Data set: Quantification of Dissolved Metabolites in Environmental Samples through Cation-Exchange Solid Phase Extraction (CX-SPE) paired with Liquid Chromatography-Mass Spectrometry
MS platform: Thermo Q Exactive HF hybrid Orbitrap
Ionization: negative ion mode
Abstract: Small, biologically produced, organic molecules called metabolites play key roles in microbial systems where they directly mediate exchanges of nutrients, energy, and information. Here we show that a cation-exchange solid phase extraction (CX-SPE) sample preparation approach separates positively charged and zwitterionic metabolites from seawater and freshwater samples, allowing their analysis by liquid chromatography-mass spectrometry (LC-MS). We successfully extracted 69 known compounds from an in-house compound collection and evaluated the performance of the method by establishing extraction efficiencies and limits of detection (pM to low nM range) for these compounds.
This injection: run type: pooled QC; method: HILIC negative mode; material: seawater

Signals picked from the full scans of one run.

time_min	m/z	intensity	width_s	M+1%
11.08	114.004	8.4e4	8	-
11.08	134.972	6.1e4	73	-
11.08	207.992	4.8e4	6	-
11.08	138.941	3.8e4	40	-
11.09	229.018	1.0e5	10	-
11.09	200.986	8.9e4	16	-
11.11	110.071	4.1e4	95	-
11.14	155.046	4.8e4	11	-
11.16	61.018	7.4e4	7	-
11.16	193.073	5.4e4	17	-
11.17	145.061	1.1e5	22	-
11.17	118.050	6.4e4	23	-
11.17	88.987	4.1e4	22	-
11.17	101.980	3.6e4	14	-
11.20	96.984	2.5e5	303	-
11.20	156.944	1.7e5	164	-
11.20	114.935	1.1e5	8	-
11.20	115.014	4.3e4	13	-
11.20	116.035	4.2e4	67	-
11.22	113.035	9.1e4	70	-
11.22	119.061	8.2e4	16	-
11.24	191.989	5.4e4	8	-
11.25	61.996	2.3e5	10	-
11.25	108.995	3.8e4	26	-
11.27	292.892	1.3e5	135	-
11.27	88.039	5.7e4	13	-
11.27	74.961	4.2e4	46	-
11.27	171.006	3.9e4	10	-
11.29	310.903	1.4e5	146	31
11.29	164.082	9.6e4	18	-
11.29	162.030	4.8e4	51	-
11.29	125.071	4.5e4	30	-
11.29	172.051	4.4e4	16	-
11.29	176.057	4.3e4	8	-
11.29	218.105	4.1e4	36	-
11.29	158.035	4.1e4	5	-
11.29	229.085	4.1e4	35	-
11.29	215.997	4.0e4	9	-
11.29	94.040	3.9e4	14	-
11.29	252.101	3.7e4	15	-
11.29	147.056	3.6e4	17	-
11.30	157.061	4.6e4	13	-
11.30	94.924	4.1e4	158	-
11.32	114.935	1.2e5	19	-
11.32	78.958	4.2e4	6	-
11.32	242.105	4.1e4	16	-
11.34	167.053	6.4e4	11	-
11.35	141.001	9.9e4	69	-
11.35	94.997	6.2e4	26	-
11.38	156.951	3.8e4	109	-
11.40	90.009	2.2e5	10	-
11.40	87.044	1.5e5	647	-
11.40	94.029	1.5e5	110	-
11.40	138.019	1.5e5	55	-
11.40	188.094	5.0e4	35	-
11.40	220.084	3.8e4	9	-
11.40	61.010	3.8e4	17	-
11.40	168.077	3.6e4	9	-
11.40	173.035	3.6e4	100	-
11.42	146.035	1.1e5	38	-
11.42	191.057	8.9e4	20	-
11.42	155.036	6.0e4	10	-
11.42	199.074	5.3e4	35	-
11.42	255.101	5.2e4	25	-
11.42	182.047	4.6e4	25	-
11.42	158.055	4.3e4	6	-
11.42	160.070	4.2e4	8	-
11.42	164.065	4.1e4	18	-
11.42	251.106	4.0e4	6	-
11.42	172.071	4.0e4	34	-
11.42	135.019	3.9e4	49	-
11.42	226.073	3.9e4	23	-
11.42	201.089	3.7e4	16	-
11.42	121.059	3.6e4	42	-
11.43	257.013	4.0e4	12	-
11.45	101.980	4.8e4	29	-
11.47	121.040	1.5e5	25	-
11.47	172.062	1.5e5	17	-
11.47	116.024	1.3e5	18	-
11.47	185.083	1.0e5	10	-
11.47	183.067	9.6e4	9	-
11.47	148.062	4.4e4	29	-
11.47	94.040	4.0e4	17	-
11.48	122.035	2.8e5	38	9
11.48	79.029	4.6e4	50	-
11.48	122.054	4.4e4	8	-
11.48	76.987	4.3e4	26	-
11.48	112.051	3.8e4	32	-
11.50	283.629	4.7e4	562	-
11.50	227.488	4.6e4	94	-
11.55	267.073	7.6e4	25	-
11.55	137.046	3.9e4	44	-
11.58	373.024	5.8e4	21	-
11.58	147.056	3.7e4	7	-
11.60	104.034	1.3e5	16	-
11.60	139.032	3.8e4	22	-
11.61	61.002	1.6e5	13	-
11.61	115.051	3.8e4	21	-
11.63	61.997	2.3e5	4	-
11.63	346.057	3.7e4	23	-
